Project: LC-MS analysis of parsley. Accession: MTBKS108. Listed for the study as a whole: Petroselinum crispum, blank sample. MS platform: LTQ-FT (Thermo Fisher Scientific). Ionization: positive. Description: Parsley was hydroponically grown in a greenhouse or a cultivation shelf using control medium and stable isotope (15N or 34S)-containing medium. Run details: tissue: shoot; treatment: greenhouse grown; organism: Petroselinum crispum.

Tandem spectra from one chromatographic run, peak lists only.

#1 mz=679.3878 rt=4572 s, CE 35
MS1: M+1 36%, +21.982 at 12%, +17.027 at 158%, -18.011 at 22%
strong (>30%): 661.151 271.147 301.183 591.256
medium (5-30%): 435.409 536.223 662.775 651.177 643.541 535.403 635.820 652.355 609.206 547.116 585.174 325.253 427.347 465.192 365.429 619.176 521.943 645.522 673.214 638.264 395.217 219.173 531.594 616.046

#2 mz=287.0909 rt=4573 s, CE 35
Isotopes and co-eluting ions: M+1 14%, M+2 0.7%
strong (>30%): 203.082
medium (5-30%): 204.039
weak (<5%): 202.228

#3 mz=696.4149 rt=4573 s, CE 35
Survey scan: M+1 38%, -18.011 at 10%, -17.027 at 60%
strong (>30%): 678.133 355.071 340.076 499.274 635.307
medium (5-30%): 661.220 516.480 678.975 608.266 266.901 358.437 245.283 652.228 450.126 564.034 591.339 647.387 562.267 501.427 604.349 317.137 349.087 581.961 337.276 589.449 255.298 593.493 390.011

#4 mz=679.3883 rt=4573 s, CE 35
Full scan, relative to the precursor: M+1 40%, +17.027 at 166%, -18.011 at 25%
strong (>30%): 271.090 634.587 605.192 661.539 660.832
medium (5-30%): 565.493 475.286 535.294 615.618 461.402 371.381 547.499 632.979 301.070 507.436 304.236 255.179 486.321 285.209 457.331 375.296 452.210 641.924 413.322 583.700 431.142 316.031 313.281

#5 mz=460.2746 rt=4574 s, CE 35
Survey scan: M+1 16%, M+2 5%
strong (>30%): 426.972
medium (5-30%): 426.040 209.092 296.892 384.830

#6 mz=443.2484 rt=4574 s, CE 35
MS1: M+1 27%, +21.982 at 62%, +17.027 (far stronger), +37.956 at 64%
strong (>30%): 425.381 397.252 413.449 383.322 369.683 253.136 385.366 237.184
medium (5-30%): 295.046 411.335 211.082 311.231 306.025 412.836 368.792 271.233 223.191 355.298 361.716 386.651 317.191 197.206 399.051 406.892 179.022 372.160 255.019 400.063

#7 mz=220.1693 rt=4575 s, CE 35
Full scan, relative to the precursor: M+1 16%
strong (>30%): 121.953
medium (5-30%): 105.016

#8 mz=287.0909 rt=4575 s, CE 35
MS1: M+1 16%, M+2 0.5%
strong (>30%): 203.039
medium (5-30%): 204.058

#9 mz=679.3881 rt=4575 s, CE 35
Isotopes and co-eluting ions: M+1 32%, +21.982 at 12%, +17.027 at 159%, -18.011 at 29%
strong (>30%): 619.294 661.091 649.342 443.254 593.060 661.711 605.442 621.735
medium (5-30%): 517.375 507.592 616.359 449.214 222.033 506.488 633.460 323.393 405.217 435.533 461.431 536.479 402.252 403.202 608.271 397.264 551.454 509.479 651.332 271.139

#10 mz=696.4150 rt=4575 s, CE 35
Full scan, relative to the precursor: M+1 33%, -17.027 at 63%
strong (>30%): 679.576 317.216 565.056 509.465 678.958 637.332 394.123 377.172 661.330 623.387 455.263 516.737 639.399 484.201 524.234 469.457 339.332 251.096 493.474
medium (5-30%): 599.504 345.161 583.585 423.256 467.413 593.642 381.428 651.136 662.147

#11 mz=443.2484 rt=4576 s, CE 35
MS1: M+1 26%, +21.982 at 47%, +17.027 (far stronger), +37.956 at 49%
strong (>30%): 425.441 397.141 310.671 415.374 424.793 383.172
medium (5-30%): 197.180 295.186 313.305 373.343 326.399 384.941 191.174 169.087 340.885 255.091 251.239 225.134 349.251 257.032 181.129 394.109 401.189 219.248 155.068 315.325 366.886 271.091

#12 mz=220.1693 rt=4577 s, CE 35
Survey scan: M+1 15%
strong (>30%): 121.973
medium (5-30%): 104.999

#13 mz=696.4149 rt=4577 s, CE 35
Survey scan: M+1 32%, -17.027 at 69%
strong (>30%): 679.401 317.031 678.765 535.093 662.496 536.056 539.306 271.025 267.312 613.580 622.837 658.794 663.452
medium (5-30%): 593.586 565.308 517.772 653.365 481.558 664.947 558.980 492.767 523.290 521.301 263.297 373.050 425.294 273.084 385.310

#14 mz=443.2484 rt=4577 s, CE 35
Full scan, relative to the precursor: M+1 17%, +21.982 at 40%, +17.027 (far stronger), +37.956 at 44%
strong (>30%): 425.239 397.433 237.119
medium (5-30%): 255.311 412.937 252.977 313.125 369.455 411.145 213.015 191.079 311.195 206.028 297.271 289.131 211.031 315.058 167.005 428.232 286.300 407.276 321.292 189.017 341.324 203.933 400.295 190.166 240.235

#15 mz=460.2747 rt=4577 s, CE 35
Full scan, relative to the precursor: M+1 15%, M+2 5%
strong (>30%): 426.999
medium (5-30%): 426.143 209.080 384.836
weak (<5%): 296.956 208.189 424.818

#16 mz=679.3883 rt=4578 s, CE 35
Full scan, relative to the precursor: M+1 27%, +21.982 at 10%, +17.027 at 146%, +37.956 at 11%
strong (>30%): 662.555 263.191 549.592 537.318 644.350 367.397 526.178
medium (5-30%): 523.979 591.388 437.056 272.045 572.668 431.014 635.151 375.447 352.297 661.392 386.241 636.222 507.447 551.570 455.375 411.343 408.479 605.928 631.397 516.457 469.145

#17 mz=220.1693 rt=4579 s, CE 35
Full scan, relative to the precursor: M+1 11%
strong (>30%): 121.957
medium (5-30%): 105.010

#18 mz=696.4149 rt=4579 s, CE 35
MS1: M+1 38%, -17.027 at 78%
strong (>30%): 565.310 317.116 679.355 410.974 611.519 616.364 485.332
medium (5-30%): 480.684 661.258 403.283 561.161 609.446 665.228 352.966 549.724 599.508 369.318 491.302 593.337 440.325 551.112 579.292 267.970 451.306 539.358 543.270 670.197 455.401

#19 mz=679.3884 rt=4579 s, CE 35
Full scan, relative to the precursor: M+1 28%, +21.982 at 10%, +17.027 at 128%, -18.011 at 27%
strong (>30%): 323.271 661.665 662.471 590.303 663.392 622.505 301.264 591.559 469.125 235.054 351.114 559.420 358.227 476.229 644.864 643.986 626.483 480.020 382.441 637.231 508.472 645.473 552.277 488.422 568.147
medium (5-30%): 635.318 371.389 639.208

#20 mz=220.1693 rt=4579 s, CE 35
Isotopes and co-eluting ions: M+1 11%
strong (>30%): 123.027 121.994
medium (5-30%): 105.979 104.982

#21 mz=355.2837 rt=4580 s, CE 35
strong (>30%): 337.211 263.115
medium (5-30%): 314.142 319.183 332.054 266.979

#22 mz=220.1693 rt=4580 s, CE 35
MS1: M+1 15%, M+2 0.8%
strong (>30%): 122.949 121.994
medium (5-30%): 105.971 104.961

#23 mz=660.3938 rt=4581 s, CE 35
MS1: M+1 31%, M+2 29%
strong (>30%): 607.395 463.370
medium (5-30%): 445.279 624.714

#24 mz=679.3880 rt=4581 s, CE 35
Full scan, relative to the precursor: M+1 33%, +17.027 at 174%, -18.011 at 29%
strong (>30%): 590.434 505.349 375.404 662.341 397.768 549.404 591.490 620.196 345.306 251.020 545.262 457.353 338.293 594.005 389.472 235.145 271.918 301.211 319.393 465.055 565.923 480.387 503.422 390.359 580.493 556.099
medium (5-30%): 524.247 648.453

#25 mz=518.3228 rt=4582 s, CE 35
strong (>30%): 500.379 183.976

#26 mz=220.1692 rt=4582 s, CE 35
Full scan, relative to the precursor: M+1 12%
strong (>30%): 123.001 121.949
medium (5-30%): 106.046 104.926

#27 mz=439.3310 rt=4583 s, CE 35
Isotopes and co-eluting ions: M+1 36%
strong (>30%): 220.124
medium (5-30%): 421.214 379.323

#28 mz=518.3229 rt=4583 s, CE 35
strong (>30%): 500.289 184.106

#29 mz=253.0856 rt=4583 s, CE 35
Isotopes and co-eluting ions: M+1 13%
strong (>30%): 150.943
medium (5-30%): 235.050 238.096 225.172 197.037 185.103 129.076 217.127 207.027
weak (<5%): 151.987 179.141 234.012

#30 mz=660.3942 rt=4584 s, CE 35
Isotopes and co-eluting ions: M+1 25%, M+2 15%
strong (>30%): 463.416 607.395
medium (5-30%): 445.482 606.778 624.862

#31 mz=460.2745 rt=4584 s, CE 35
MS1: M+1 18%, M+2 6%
strong (>30%): 424.943 424.332
medium (5-30%): 207.079 294.928 382.916
weak (<5%): 251.003 353.073

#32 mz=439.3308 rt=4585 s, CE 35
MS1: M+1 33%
strong (>30%): 220.140
medium (5-30%): 421.310

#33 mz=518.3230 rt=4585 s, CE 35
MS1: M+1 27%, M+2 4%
strong (>30%): 500.379 184.022

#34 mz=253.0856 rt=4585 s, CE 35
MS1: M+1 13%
strong (>30%): 150.998
medium (5-30%): 235.088 238.056 225.024 128.905 217.218 197.100 184.950 179.098 151.856

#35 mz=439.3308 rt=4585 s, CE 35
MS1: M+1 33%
strong (>30%): 422.312 394.333 397.315 220.217 221.095 332.185
medium (5-30%): 360.819 383.108 381.450 267.009 404.490 204.142 254.003 405.168 330.223 398.407 423.373 396.250 181.223 190.980 165.182 149.023 203.042 409.369 322.280 326.013 215.240 413.372

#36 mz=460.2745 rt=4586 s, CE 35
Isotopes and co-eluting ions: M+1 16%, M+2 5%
strong (>30%): 424.894
medium (5-30%): 207.001 424.103 382.865 295.002

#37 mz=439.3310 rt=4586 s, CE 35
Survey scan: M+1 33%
strong (>30%): 221.262 220.217 422.185 235.996
medium (5-30%): 393.975 420.676 308.039 430.874 424.961 381.316 281.042 335.245 423.132 296.205 275.055 382.180 328.262 195.012 271.261 359.154 227.191 410.354 314.275 305.366 326.387 146.950 398.398 300.080

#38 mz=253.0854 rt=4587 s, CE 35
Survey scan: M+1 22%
strong (>30%): 151.047
medium (5-30%): 235.099 238.090 225.227 128.938 197.075 217.153 179.128
weak (<5%): 207.076

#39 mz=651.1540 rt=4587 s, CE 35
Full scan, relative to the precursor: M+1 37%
strong (>30%): 271.030 519.062
medium (5-30%): 564.976

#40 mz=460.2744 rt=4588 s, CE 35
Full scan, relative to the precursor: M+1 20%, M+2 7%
strong (>30%): 424.937
medium (5-30%): 424.220 207.020 382.955 295.054
weak (<5%): 353.109

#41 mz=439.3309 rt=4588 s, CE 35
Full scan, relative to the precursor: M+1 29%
strong (>30%): 220.060 221.194
medium (5-30%): 422.059 423.053 332.278 286.198
weak (<5%): 294.205 389.365

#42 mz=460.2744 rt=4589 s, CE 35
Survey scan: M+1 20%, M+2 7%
strong (>30%): 426.012 425.395
medium (5-30%): 208.111 383.744 207.132 296.031 294.966 443.295
weak (<5%): 252.184

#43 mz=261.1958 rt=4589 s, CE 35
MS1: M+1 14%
strong (>30%): 243.155 205.067
medium (5-30%): 201.028 149.172 233.118 217.183 246.128 170.967 225.248 202.157 173.010 159.993 109.000 247.168 123.111 207.173 191.113 177.097 220.277
weak (<5%): 185.037 197.193 134.849 175.179

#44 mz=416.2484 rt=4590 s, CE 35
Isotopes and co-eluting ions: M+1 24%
strong (>30%): 380.847
medium (5-30%): 398.321 381.449 217.049 254.244 309.122
weak (<5%): 370.071

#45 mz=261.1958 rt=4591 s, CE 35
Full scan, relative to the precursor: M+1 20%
strong (>30%): 243.170
medium (5-30%): 91.053 219.196 233.210 201.142 253.226 111.011 217.146 145.147 202.995 215.095 93.011 202.061 193.113 226.016 162.059 168.865 243.992 176.900 246.287 247.141
weak (<5%): 235.275 104.922 173.133

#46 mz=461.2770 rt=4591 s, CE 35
strong (>30%): 426.137 425.482
medium (5-30%): 208.100 207.060 295.211 443.421 383.198 296.147 252.050 271.098
weak (<5%): 354.002 384.035 415.257

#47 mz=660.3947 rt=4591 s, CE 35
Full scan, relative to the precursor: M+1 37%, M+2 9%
strong (>30%): 463.310 607.369
medium (5-30%): 445.400 642.134
weak (<5%): 624.664

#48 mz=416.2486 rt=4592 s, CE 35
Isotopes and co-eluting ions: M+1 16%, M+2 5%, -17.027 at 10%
strong (>30%): 381.095 398.054 399.036 380.419
medium (5-30%): 309.160 348.294 394.434 358.254 339.007 248.221 327.333 265.080 254.101 226.119 311.153 132.959 224.249
weak (<5%): 371.262 396.088 384.410 369.443

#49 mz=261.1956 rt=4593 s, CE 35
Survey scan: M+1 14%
strong (>30%): 243.157
medium (5-30%): 204.958 233.187 189.068 203.131 217.074 246.225 207.094 199.190 176.995 164.100 219.235 158.819 122.907 92.883 244.229 225.247 147.076 229.258
weak (<5%): 149.086 215.093 228.177 182.817 178.805

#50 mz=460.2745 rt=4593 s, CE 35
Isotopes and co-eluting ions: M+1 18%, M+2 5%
strong (>30%): 426.046 425.445
medium (5-30%): 206.998 384.076 443.503 294.925 207.999 192.998 442.773 271.107

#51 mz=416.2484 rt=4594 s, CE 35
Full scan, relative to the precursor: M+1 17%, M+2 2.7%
strong (>30%): 380.879
medium (5-30%): 398.043 309.062 251.009 398.825 338.757 379.391 357.170
weak (<5%): 326.343
